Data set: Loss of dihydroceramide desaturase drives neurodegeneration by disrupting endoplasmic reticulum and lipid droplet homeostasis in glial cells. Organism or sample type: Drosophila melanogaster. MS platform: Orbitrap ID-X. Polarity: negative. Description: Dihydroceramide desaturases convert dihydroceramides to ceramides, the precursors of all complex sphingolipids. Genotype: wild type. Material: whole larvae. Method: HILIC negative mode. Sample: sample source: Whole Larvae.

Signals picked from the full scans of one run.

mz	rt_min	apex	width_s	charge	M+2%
134.061	5.06	1.1e5	11	-	-
206.046	5.06	4.0e4	9	-	-
94.038	5.06	3.3e4	8	-	-
157.052	5.06	2.4e4	9	-	-
208.062	5.06	1.8e4	10	-	-
162.056	5.07	1.4e5	10	1	-
72.009	5.07	1.6e4	4	-	-
542.216	5.07	1.5e4	5	-	-
136.052	5.07	1.4e4	17	-	-
160.040	5.07	1.4e4	8	-	-
129.031	5.07	1.1e4	5	-	-
173.488	5.07	7.3e4	9	-	-
148.040	5.07	2.9e4	50	-	-
133.053	5.08	1.9e4	6	-	-
115.076	5.08	1.9e4	8	-	-
96.977	5.08	1.8e4	4	-	-
458.238	5.09	1.3e4	7	-	-
223.073	5.09	7.7e4	8	-	-
136.077	5.09	5.4e4	9	-	-
222.098	5.09	2.9e4	10	-	-
196.055	5.09	2.3e4	8	-	-
132.046	5.09	1.8e4	5	-	-
151.040	5.09	1.4e4	27	-	-
117.035	5.09	1.2e4	7	-	-
180.075	5.10	7.9e4	7	-	-
202.071	5.10	6.6e4	2	-	-
173.489	5.10	6.6e4	3	-	-
136.943	5.10	4.7e4	40	-	-
202.086	5.10	3.6e4	4	-	-
384.126	5.10	3.3e4	7	-	-
216.043	5.10	2.9e4	7	-	-
201.071	5.10	2.3e4	9	-	-
118.041	5.10	1.4e4	3	-	-
125.036	5.10	1.4e4	5	-	-
214.072	5.10	1.3e4	3	-	-
346.055	5.11	3.3e4	7	-	-
182.067	5.11	2.6e4	7	-	-
125.900	5.11	1.9e4	7	-	-
181.052	5.11	1.5e4	4	-	-
96.960	5.11	1.4e4	2	-	-
88.040	5.12	1.2e5	5	-	-
217.048	5.12	4.3e4	4	-	-
267.074	5.12	4.3e4	2	-	-
130.041	5.12	2.5e4	11	-	-
250.094	5.12	2.0e4	6	-	-
172.958	5.12	1.7e4	4	-	-
174.957	5.12	1.2e4	4	-	-
202.072	5.12	4.0e4	3	-	-
371.137	5.12	3.2e4	6	-	-
133.041	5.12	1.6e4	5	-	-
146.025	5.12	1.3e4	6	-	-
83.025	5.13	6.4e4	6	-	-
523.252	5.13	3.2e4	3	-	-
199.171	5.14	1.3e4	4	-	-
147.086	5.14	1.3e4	3	-	-
352.064	5.15	5.0e4	14	-	-
187.109	5.15	4.8e4	7	-	-
121.029	5.15	3.4e4	12	-	-
112.986	5.15	2.7e4	53	-	-
182.075	5.15	2.5e4	10	-	-
480.153	5.15	1.5e4	4	-	-
390.141	5.15	1.4e4	7	-	-
237.125	5.15	1.2e4	3	-	-
96.985	5.15	1.2e4	3	-	-
130.931	5.15	3.2e4	33	-	-
320.092	5.15	2.0e4	5	-	-
145.051	5.16	2.8e4	9	-	-
180.047	5.16	1.7e4	2	-	-
160.062	5.16	1.5e4	11	-	-
100.040	5.17	1.2e4	10	-	-
146.082	5.18	1.2e5	9	-	-
101.025	5.19	9.0e4	3	-	-
141.021	5.19	4.7e4	2	-	-
99.020	5.20	6.0e4	2	-	-
95.980	5.20	2.7e4	2	-	-
204.034	5.20	1.7e4	8	-	-
137.024	5.21	6.8e4	8	-	-
91.030	5.21	6.4e4	7	-	-
209.067	5.21	1.5e4	13	-	-
112.052	5.21	6.0e4	29	-	-
391.155	5.21	1.9e4	3	-	-
173.489	5.21	1.3e4	2	-	-
384.127	5.21	1.2e4	4	-	-
74.025	5.23	4.2e4	6	-	-
99.020	5.24	6.7e4	4	-	-
122.878	5.24	1.7e4	9	-	-
350.048	5.25	8.4e4	8	1	7
217.119	5.25	2.4e4	7	-	-
188.068	5.25	1.7e4	9	-	-
296.942	5.25	1.5e4	11	-	-
253.093	5.25	1.3e4	8	-	-
130.087	5.26	1.3e5	8	-	-
95.980	5.26	3.3e4	3	-	-
103.040	5.26	3.3e4	4	-	-
175.025	5.26	2.6e4	4	-	-
267.074	5.26	2.5e4	5	-	-
245.044	5.26	1.4e4	4	-	-
166.054	5.28	7.2e4	33	-	-
97.041	5.28	7.0e4	7	-	-
91.030	5.28	6.3e4	2	-	-
141.021	5.28	5.8e4	13	-	-
92.025	5.28	3.4e4	6	-	-
124.007	5.29	2.4e4	2	-	-
112.052	5.30	5.5e4	9	-	-
159.031	5.31	2.1e4	7	-	-
97.041	5.31	6.3e4	2	-	-
157.052	5.31	2.4e4	9	-	-
130.041	5.31	1.7e4	10	-	-
161.046	5.32	1.4e5	18	-	-
99.020	5.32	6.9e4	9	-	-
116.072	5.32	6.6e4	6	-	-
352.064	5.32	5.4e4	11	-	-
397.116	5.32	2.8e4	4	1	-
369.121	5.32	2.8e4	9	1	-
103.040	5.33	3.0e4	4	-	-
283.030	5.33	2.1e4	12	-	-
91.030	5.34	6.6e4	3	-	-
95.980	5.34	3.5e4	7	-	-
90.010	5.35	4.1e4	10	-	-
114.936	5.35	3.6e4	9	-	-
85.030	5.35	3.1e4	4	-	-
121.029	5.35	2.3e4	30	-	-
83.014	5.36	1.2e4	4	-	-
91.030	5.36	6.0e4	5	-	-
175.025	5.36	2.0e4	2	-	-
87.009	5.38	7.7e4	3	-	-
79.957	5.38	1.2e4	3	-	-
103.040	5.39	3.0e4	2	-	-
119.035	5.40	1.3e5	11	-	-
91.022	5.40	9.7e4	3	-	-
87.009	5.40	8.9e4	2	-	-
125.024	5.40	3.5e4	5	-	-
157.052	5.40	1.9e4	7	-	-
125.007	5.40	1.2e4	8	-	-
366.108	5.41	1.5e5	13	-	-
112.052	5.41	5.4e4	3	1	-
239.077	5.41	5.3e4	10	1	-
309.109	5.41	3.2e4	9	-	-
149.045	5.41	3.2e4	7	1	-
180.060	5.41	3.1e4	5	-	-
304.071	5.41	3.1e4	8	-	-
83.014	5.41	1.5e4	4	-	-
249.022	5.41	1.2e4	6	-	-
217.030	5.41	3.6e4	12	-	-
215.033	5.42	1.4e5	11	-	-
88.041	5.42	9.7e4	2	-	-
547.172	5.43	6.1e4	10	1	-
103.040	5.43	3.0e4	4	-	-
359.120	5.43	1.5e4	7	-	-
131.035	5.44	1.2e5	8	-	-
99.020	5.44	6.5e4	3	-	-
153.017	5.44	1.4e4	13	-	-
87.045	5.44	1.2e4	16	-	-
546.175	5.45	1.6e4	11	-	-
337.077	5.45	6.1e4	10	1	-
85.030	5.45	4.1e4	5	-	-
125.900	5.45	1.9e4	27	-	-
128.035	5.47	1.5e5	8	-	-
547.169	5.47	6.1e4	10	-	-
112.052	5.47	5.4e4	2	-	-
242.052	5.47	3.2e4	14	-	-
159.031	5.47	2.3e4	20	-	-
123.020	5.48	1.4e4	28	-	-
125.899	5.48	1.1e4	21	-	-
130.087	5.50	1.0e5	3	-	-
97.041	5.50	7.0e4	4	-	-
90.010	5.50	3.9e4	2	-	-
93.001	5.50	2.3e4	39	-	-
207.051	5.50	1.2e4	10	-	-
298.114	5.51	1.5e5	8	1	2
471.071	5.51	3.1e4	4	1	-
107.025	5.51	2.2e4	7	-	-
346.040	5.51	1.8e4	8	-	-
306.100	5.51	1.5e4	7	-	-
141.021	5.52	5.9e4	7	-	-
103.040	5.52	3.5e4	6	1	-
102.056	5.52	3.3e4	4	-	-
96.977	5.52	2.7e4	45	-	-
534.107	5.52	1.6e4	2	-	-
158.036	5.52	1.3e4	36	-	-
133.041	5.52	1.2e4	8	-	-
307.115	5.52	1.2e4	6	-	-
74.025	5.53	1.4e5	4	-	-
91.030	5.54	7.2e4	11	-	-
119.054	5.54	6.2e4	4	-	-
145.051	5.54	1.5e4	15	-	-
89.026	5.54	1.2e4	2	-	-
346.067	5.54	2.2e4	4	-	-
88.040	5.55	1.5e5	14	-	-
116.072	5.55	6.1e4	4	-	-
119.035	5.56	1.4e5	5	-	-
99.020	5.56	7.8e4	19	-	-
141.021	5.56	6.6e4	2	-	-
123.902	5.56	3.9e4	4	-	-
90.010	5.56	3.9e4	4	-	-
149.045	5.56	3.5e4	3	-	-
114.936	5.56	3.3e4	9	-	-
160.062	5.56	2.2e4	11	-	-
96.960	5.56	2.0e4	11	-	-
202.070	5.56	1.9e4	7	-	-
96.970	5.56	1.4e4	3	-	-
178.051	5.57	1.4e5	22	-	-
74.025	5.57	1.4e5	3	-	-
91.022	5.57	1.3e5	14	-	-
103.040	5.57	4.4e4	2	-	-
135.045	5.57	3.3e4	4	1	-
85.030	5.57	3.3e4	4	-	-
173.489	5.57	2.5e4	11	-	-
130.041	5.57	1.9e4	8	-	-
130.087	5.57	1.2e5	9	-	-
119.025	5.57	4.4e4	11	1	-
121.041	5.57	3.2e4	16	-	-
110.940	5.57	2.3e4	39	-	-
202.088	5.57	1.7e4	7	-	-
175.025	5.57	1.4e4	6	-	-
171.078	5.57	1.4e4	10	-	-
143.035	5.58	1.6e5	3	-	-
124.007	5.58	1.2e5	3	-	-
249.055	5.58	8.6e4	9	-	-
250.094	5.58	5.5e4	9	1	-
346.042	5.58	4.9e4	6	-	-
136.943	5.58	3.6e4	17	-	-
346.071	5.58	2.3e4	9	-	-
368.037	5.58	2.1e4	7	-	-
116.035	5.58	2.0e4	67	-	-
253.218	5.58	1.6e4	16	-	-
112.052	5.59	6.6e4	7	-	-
116.025	5.59	3.8e4	17	-	-
123.902	5.59	3.6e4	22	-	-
157.052	5.59	2.6e4	8	-	-
597.158	5.60	2.8e4	7	-	-
96.970	5.60	1.4e4	2	-	-
527.124	5.60	9.0e4	6	1	-
141.021	5.60	6.2e4	3	-	-
694.124	5.60	6.2e4	6	1	-
202.084	5.60	4.7e4	9	-	-
134.047	5.60	3.8e4	6	-	-
173.488	5.60	2.4e4	6	-	-
94.013	5.60	1.6e4	43	-	-
86.515	5.60	1.4e4	10	-	-
499.151	5.60	1.2e4	6	-	-
596.118	5.60	1.2e4	8	1	-
86.514	5.60	1.2e4	10	-	-
348.060	5.61	9.3e4	9	-	-
91.030	5.61	7.1e4	2	-	-
90.010	5.61	4.1e4	4	-	-
141.031	5.61	2.7e4	31	-	-
118.052	5.61	2.5e4	4	-	-
120.057	5.61	1.2e4	17	-	-
281.249	5.62	3.3e4	23	1	-
130.041	5.62	2.2e4	2	-	-
335.065	5.62	1.2e4	6	-	-
119.035	5.63	1.2e5	3	1	-
347.053	5.63	1.1e5	8	-	-
124.007	5.63	5.4e4	3	-	-
202.072	5.63	5.0e4	5	-	-
424.033	5.63	4.3e4	8	-	-
164.072	5.63	3.2e4	35	-	-
113.036	5.63	3.0e4	7	-	-
157.052	5.63	2.3e4	5	-	-
534.106	5.63	1.8e4	9	-	-
715.103	5.63	1.8e4	5	-	-
178.051	5.64	1.5e5	15	-	-
76.970	5.64	8.0e4	15	-	-
112.052	5.64	5.7e4	4	-	-
222.062	5.64	4.8e4	14	-	-
92.025	5.64	3.5e4	18	-	-
548.103	5.64	1.4e4	5	-	-
98.025	5.64	4.3e4	50	-	-
85.030	5.64	3.5e4	4	-	-
75.009	5.64	1.2e4	26	-	-
693.121	5.66	1.2e5	2	-	-
149.046	5.66	3.7e4	3	-	-
130.087	5.67	1.0e5	21	-	-
97.041	5.67	5.9e4	4	-	-
527.124	5.67	3.7e4	4	-	-
171.006	5.67	1.3e4	7	-	-
534.107	5.67	1.3e4	5	-	-
133.041	5.67	1.3e4	9	-	-
267.073	5.67	5.4e4	6	1	-
141.021	5.67	5.3e4	5	-	-
130.041	5.67	1.8e4	3	-	-
309.109	5.68	2.4e4	8	-	-
73.029	5.69	5.9e4	2	-	-
85.030	5.69	4.8e4	2	-	-
102.028	5.70	2.6e4	14	1	-
157.052	5.70	2.1e4	7	-	-
149.045	5.71	4.3e4	5	-	-
90.010	5.71	3.7e4	15	-	-
366.108	5.71	3.3e4	6	-	-
547.171	5.71	2.7e4	7	-	-
354.228	5.71	1.8e4	2	-	-
141.017	5.71	1.8e4	7	-	-
293.099	5.71	8.9e4	6	1	-
359.119	5.71	6.8e4	2	-	-
83.025	5.71	5.2e4	15	-	-
251.050	5.71	3.3e4	7	1	-
326.109	5.71	3.2e4	2	-	-
144.067	5.71	1.9e4	9	-	-
107.035	5.71	1.5e4	9	-	-
88.004	5.71	1.5e4	37	-	-
493.109	5.71	1.4e4	3	-	-
257.078	5.71	1.3e4	7	-	-
348.090	5.71	1.2e4	4	-	-
546.175	5.71	1.2e4	2	-	-
429.126	5.71	1.1e4	6	-	-
99.009	5.72	3.7e4	2	-	-
103.040	5.72	3.4e4	6	-	-
203.067	5.72	1.4e4	8	-	-
131.035	5.73	1.4e5	10	1	-
118.051	5.73	1.3e5	2	-	-
87.009	5.73	1.1e5	8	1	3
125.024	5.73	4.5e4	11	1	-
131.046	5.73	2.0e4	7	-	-
115.040	5.74	1.2e4	15	-	-
118.023	5.76	1.8e5	1	-	-
275.089	5.76	2.8e4	9	-	-
83.014	5.76	1.8e4	5	-	-
613.160	5.76	1.5e4	2	-	-
98.025	5.78	3.2e4	10	-	-
653.141	5.78	3.0e4	5	-	-
328.058	5.78	2.8e4	7	-	-
153.036	5.78	1.4e4	2	-	-
168.028	5.78	5.7e4	13	-	-
315.081	5.78	3.7e4	10	-	-
114.056	5.79	1.6e5	3	-	-
76.970	5.79	5.5e4	6	-	-
99.009	5.81	1.1e5	11	1	-
613.162	5.81	7.5e4	7	1	10
112.052	5.81	5.1e4	22	-	-
272.089	5.81	3.5e4	8	-	-
653.142	5.81	2.4e4	6	1	-
159.031	5.81	1.9e4	13	-	-
231.062	5.81	1.7e4	10	-	-
152.534	5.83	1.7e5	8	2	-
173.488	5.83	2.2e4	8	-	-
91.030	5.84	4.5e4	2	-	-
147.043	5.84	3.0e4	11	-	-
614.166	5.84	1.3e4	4	-	-
93.046	5.85	5.4e4	2	-	-
179.056	5.85	4.4e4	2	-	-
306.067	5.85	2.2e4	8	-	-
189.088	5.85	4.0e4	9	-	-
309.076	5.85	1.2e4	8	-	-
328.058	5.86	2.8e4	7	1	-
261.073	5.86	2.5e4	6	-	-
307.074	5.86	1.5e4	7	-	-
664.120	5.87	4.0e4	8	1	7
323.028	5.87	1.9e4	6	-	-
89.044	5.89	1.4e5	5	1	-
141.021	5.89	4.9e4	13	-	-
76.970	5.89	4.7e4	9	-	-
91.030	5.89	4.7e4	3	-	-
366.048	5.89	3.4e4	3	-	-
358.032	5.89	2.3e4	6	-	-
159.031	5.89	2.1e4	9	-	-
157.052	5.89	2.0e4	9	-	-
306.068	5.89	1.8e4	2	-	-
173.489	5.90	1.8e4	5	-	-
347.059	5.90	1.4e4	6	-	-
174.036	5.91	1.2e4	4	-	-
118.023	5.92	1.7e5	6	-	-
137.036	5.92	5.7e4	6	-	-
117.022	5.92	2.2e4	5	1	-
130.051	5.93	8.4e4	10	1	-
89.037	5.94	1.5e4	10	-	-
108.057	5.94	1.5e4	5	-	-
114.056	5.95	1.8e5	20	-	-
110.072	5.95	1.4e5	9	1	-
167.021	5.95	1.3e5	3	1	-
180.067	5.95	1.0e5	4	1	-
91.030	5.95	5.4e4	5	-	-
366.049	5.95	5.3e4	6	1	-
114.020	5.95	3.9e4	11	-	-
136.052	5.95	3.8e4	13	-	-
323.097	5.95	1.8e4	7	-	-
521.121	5.95	1.2e4	5	-	-
115.004	5.95	1.2e4	15	-	-
112.040	5.95	6.9e4	6	1	-
155.059	5.95	5.9e4	9	1	-
99.020	5.95	5.4e4	8	-	-
156.066	5.95	2.0e4	10	-	-
411.165	5.95	1.3e4	8	1	-
118.041	5.96	3.0e4	13	1	-
331.113	5.96	1.5e4	6	1	-
132.030	5.98	6.0e4	2	-	-
83.025	5.98	3.9e4	3	-	-
366.049	5.98	2.9e4	4	1	-
90.010	5.98	2.9e4	3	-	-
157.052	5.99	1.6e4	5	-	-
108.057	5.99	1.3e4	6	-	-
411.166	5.99	1.3e4	5	1	-
112.040	6.00	6.2e4	7	-	-
73.029	6.00	5.2e4	3	-	-
88.042	6.00	1.5e4	5	-	-
243.099	6.00	1.4e4	8	-	-
256.096	6.00	1.3e4	7	-	-
89.044	6.00	4.7e4	3	-	-
116.025	6.00	2.1e4	7	-	-
171.006	6.01	5.8e4	7	-	-
